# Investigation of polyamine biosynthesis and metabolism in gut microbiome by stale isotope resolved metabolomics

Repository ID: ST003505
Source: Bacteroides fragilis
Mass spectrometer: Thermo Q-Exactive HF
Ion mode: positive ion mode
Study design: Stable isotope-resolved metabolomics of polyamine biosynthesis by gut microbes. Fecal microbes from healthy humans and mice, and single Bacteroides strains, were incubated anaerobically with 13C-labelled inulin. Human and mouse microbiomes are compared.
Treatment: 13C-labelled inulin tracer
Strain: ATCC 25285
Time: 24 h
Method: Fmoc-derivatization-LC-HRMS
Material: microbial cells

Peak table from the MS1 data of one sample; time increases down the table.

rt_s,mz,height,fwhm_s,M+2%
932,113.9640,1.2e6,34,-
933,99.5127,2.7e6,19,-
933,567.5824,1.0e6,10,-
933,284.2761,8.1e5,12,-
934,111.0205,7.6e6,9,-
934,110.0203,3.1e6,8,-
934,112.0183,3.1e6,13,-
934,154.9903,2.4e6,46,-
934,480.3474,1.9e6,20,-
934,284.3132,8.4e5,12,-
935,546.3556,8.7e5,16,-
936,481.3506,8.0e5,16,-
938,81.0453,1.6e6,7,-
938,263.2483,1.3e6,20,-
939,97.0765,3.6e6,6,-
939,122.0715,3.1e6,4,-
939,113.0713,1.2e6,8,-
940,708.5113,1.1e6,11,14
940,182.9853,7.8e5,23,-
942,99.0558,1.6e6,7,-
942,85.0402,1.6e6,10,-
942,82.0532,1.5e6,6,-
943,81.0454,2.5e6,6,-
943,126.1028,2.4e6,4,-
943,399.3106,9.1e5,13,-
943,99.5127,3.8e6,14,-
944,122.0715,2.5e6,8,-
945,111.0920,3.1e6,15,-
947,457.2866,9.5e5,11,-
948,111.0206,7.2e6,4,-
948,123.0794,7.0e6,3,-
948,163.0979,3.3e6,7,-
948,126.1028,3.1e6,6,-
948,110.0204,2.9e6,16,-
948,99.0558,2.5e6,3,-
948,85.0403,2.3e6,3,-
948,179.0926,1.2e6,7,-
949,110.0717,5.7e6,20,-
949,97.0765,4.4e6,15,-
949,122.0715,3.2e6,10,-
949,128.1184,2.0e6,13,-
949,113.0713,1.7e6,3,-
949,101.0350,9.7e5,9,-
952,111.0920,3.7e6,9,-
952,81.0454,2.9e6,4,-
953,571.5128,1.4e6,12,-
953,274.1268,1.3e6,12,-
954,126.1028,4.1e6,5,-
954,493.3427,1.0e6,14,-
955,570.5094,3.5e6,12,-
955,592.4913,1.1e6,12,21
955,273.1266,8.8e5,13,-
955,747.6177,7.6e5,27,-
956,230.2390,4.7e6,14,5
956,256.2635,1.5e6,12,-
956,899.5932,1.5e6,10,-
956,533.2438,9.9e5,17,-
956,490.2609,7.6e5,15,-
958,98.5125,5.3e6,45,-
958,87.0923,4.0e6,6,-
958,110.0204,2.8e6,7,-
958,746.6140,1.6e6,24,-
958,111.0920,4.5e6,7,-
958,112.0873,4.2e6,18,-
958,175.0156,2.0e6,13,-
958,900.5965,9.1e5,11,-
959,97.0765,5.5e6,5,-
960,178.0778,1.6e6,17,-
960,101.0719,1.5e6,4,-
961,130.1592,3.5e6,5,-
961,111.0206,7.2e6,5,-
961,496.3332,1.0e6,12,-
961,89.0796,9.4e5,101,-
962,494.3267,3.1e6,11,-
962,272.2585,2.4e6,11,25
962,386.2754,9.0e5,14,-
963,381.2975,1.5e6,5,-
964,122.0715,3.2e6,7,-
964,140.1183,1.1e6,4,-
964,114.1029,1.1e6,4,-
964,150.1027,1.1e6,10,-
964,113.1076,9.7e5,4,-
965,123.0793,6.4e6,5,-
965,97.0765,4.9e6,10,-
965,126.1028,4.2e6,8,-
965,81.0453,3.8e6,4,-
965,130.1592,3.6e6,7,-
965,87.0922,3.4e6,7,-
965,153.1136,2.6e6,17,-
965,140.0819,2.5e6,8,-
965,85.0402,2.5e6,5,-
965,99.0557,2.4e6,5,-
965,82.0532,2.1e6,8,-
965,98.0718,1.9e6,8,-
965,149.0823,1.7e6,10,-
965,155.1292,1.7e6,5,-
965,249.1478,1.6e6,19,-
965,99.0922,1.5e6,17,-
965,113.0713,1.4e6,7,-
965,167.1292,1.2e6,19,-
